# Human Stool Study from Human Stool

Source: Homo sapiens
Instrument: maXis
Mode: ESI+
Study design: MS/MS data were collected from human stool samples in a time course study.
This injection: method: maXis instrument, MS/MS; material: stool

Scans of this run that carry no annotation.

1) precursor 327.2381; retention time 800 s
# ProductMz	Relative intensity
97.1076	0.09
133.1065	0.09
141.1314	0.09
148.0877	0.10
177.1678	0.20
177.8643	0.12
178.8758	0.10
184.0247	0.12
212.8846	0.09
215.8919	0.16
218.8835	0.10
220.8672	0.14
230.8835	0.15
231.1342	0.10
233.9025	0.21
245.8876	0.12
256.2687	0.21
260.1737	0.10
325.0744	0.09
325.2231	0.21
325.3971	0.12
327.2393	1.00

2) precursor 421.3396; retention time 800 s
# ProductMz	Relative intensity
141.0037	0.33
141.0259	0.29
145.0213	0.34
156.9838	0.25
159.0007	0.24
165.0229	0.26
167.0416	0.36
170.9989	0.24
173.0131	0.61
173.0346	0.29
174.9956	1.00
185.0143	0.34
191.0173	0.29
199.0075	0.41
199.0314	0.31
203.0260	0.27
215.0666	0.27
223.1053	0.25
241.0834	0.31
257.1112	0.24
341.2052	0.72
421.3397	0.66

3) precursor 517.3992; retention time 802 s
# ProductMz	Relative intensity
98.8963	0.07
107.0854	0.07
122.0070	0.06
150.1079	0.06
160.1056	0.06
179.9648	0.06
185.0833	0.10
202.0910	0.08
227.1564	0.06
229.0838	0.07
239.1644	0.14
245.1606	0.07
252.2829	0.06
271.2220	0.08
288.7957	0.08
369.2710	0.06
370.3599	0.06
409.4296	0.07
482.3270	0.07
515.3715	0.08
515.4164	0.10
517.4001	1.00

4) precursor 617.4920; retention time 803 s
# ProductMz	Relative intensity
111.0800	0.10
136.0784	0.09
137.1029	0.15
201.0863	0.10
243.0550	0.10
271.1598	0.09
273.2654	0.14
282.1493	0.09
288.0935	0.08
335.2264	0.22
337.2426	0.89
338.2462	0.22
339.2168	0.12
339.2650	0.21
339.3221	0.09
341.2590	0.09
343.2632	0.12
386.3806	0.14
614.5020	0.10
615.4817	0.40
615.6241	0.10
617.4914	1.00

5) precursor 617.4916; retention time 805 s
# ProductMz	Relative intensity
68.0709	0.11
115.0927	0.09
141.1351	0.10
241.0875	0.09
259.2026	0.09
280.2720	0.10
313.2173	0.10
317.2088	0.14
335.2172	0.21
336.2133	0.10
337.2411	0.55
337.8884	0.10
338.2440	0.09
339.2563	0.41
387.3946	0.15
556.4683	0.11
593.8685	0.10
601.5741	0.12
601.6082	0.11
614.5052	0.11
615.4793	0.37
617.4865	1.00

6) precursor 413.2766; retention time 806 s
# ProductMz	Relative intensity
107.0841	0.09
128.1170	0.08
146.1232	0.07
153.0245	0.07
159.1168	0.11
161.1052	0.07
161.1337	0.08
171.0074	0.28
183.1219	0.10
188.9673	0.08
189.0186	0.26
190.0219	0.08
191.0195	0.08
220.0401	0.07
226.0695	0.08
259.2151	0.08
265.2538	0.07
288.1263	0.14
301.1465	0.75
337.8441	0.09
398.3986	0.08
413.2741	1.00

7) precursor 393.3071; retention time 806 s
# ProductMz	Relative intensity
121.0344	0.03
149.0268	1.00
150.0296	0.14
157.1061	0.03
167.0372	0.06
184.9976	0.02
319.2712	0.04
393.3070	0.19

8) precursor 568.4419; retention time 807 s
# ProductMz	Relative intensity
119.0884	0.72
131.0888	0.64
132.0933	0.36
133.1031	0.50
143.0883	0.57
145.1043	1.00
157.1053	0.79
159.1201	0.53
169.1039	0.53
171.1208	0.90
173.1366	0.61
175.1529	0.51
183.1217	0.59
185.1359	0.46
187.1503	0.47
197.1365	0.76
199.1535	0.40
209.1377	0.98
211.1520	0.42
338.2669	0.61
476.3780	0.33
568.4385	0.47

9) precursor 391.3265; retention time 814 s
# ProductMz	Relative intensity
87.0217	0.11
121.0305	0.17
126.9787	0.10
143.0826	0.09
148.0468	0.12
149.0252	1.00
150.0294	0.11
156.9764	0.12
167.0347	0.16
188.0119	0.09
191.1181	0.10
199.1564	0.09
215.1899	0.09
229.1130	0.09
236.1129	0.12
262.2319	0.10
283.8066	0.09
343.0077	0.10
343.2028	0.10
353.1690	0.11
389.3126	0.14
389.3484	0.12

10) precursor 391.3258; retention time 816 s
# ProductMz	Relative intensity
64.9390	0.07
73.0606	0.08
84.9186	0.08
121.0332	0.08
121.9315	0.07
125.9679	0.08
149.0259	1.00
160.0818	0.08
217.0419	0.07
237.0631	0.08
261.0961	0.07
272.1538	0.08
275.1956	0.07
285.0260	0.07
292.1781	0.07
297.0811	0.07
349.1339	0.07
351.1536	0.08
367.2125	0.09
389.2622	0.09
389.3484	0.11
391.3238	0.14

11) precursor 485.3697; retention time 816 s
# ProductMz	Relative intensity
93.0696	0.05
101.0540	0.04
111.0823	0.04
119.0883	0.04
147.0853	0.05
179.1458	0.04
194.0914	0.04
209.0402	0.04
251.2435	0.04
271.1840	0.04
300.0004	0.05
305.6699	0.04
307.0546	0.04
341.3116	0.04
342.0942	0.04
342.2156	0.04
377.1868	0.04
456.0955	0.06
482.2777	0.04
482.3044	0.05
483.3614	0.07
485.3690	1.00

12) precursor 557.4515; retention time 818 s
# ProductMz	Relative intensity
137.0902	0.06
148.1189	0.05
155.9490	0.05
213.9982	0.05
247.0891	0.05
257.2719	0.05
264.2701	0.07
266.2915	0.10
266.3221	0.06
275.1904	0.06
285.3032	0.05
287.2047	0.05
307.2950	0.06
401.3383	0.06
467.4402	0.06
518.5405	0.08
520.5051	0.06
532.4472	0.06
536.5549	0.14
539.5203	0.05
555.4160	0.15
557.4485	1.00
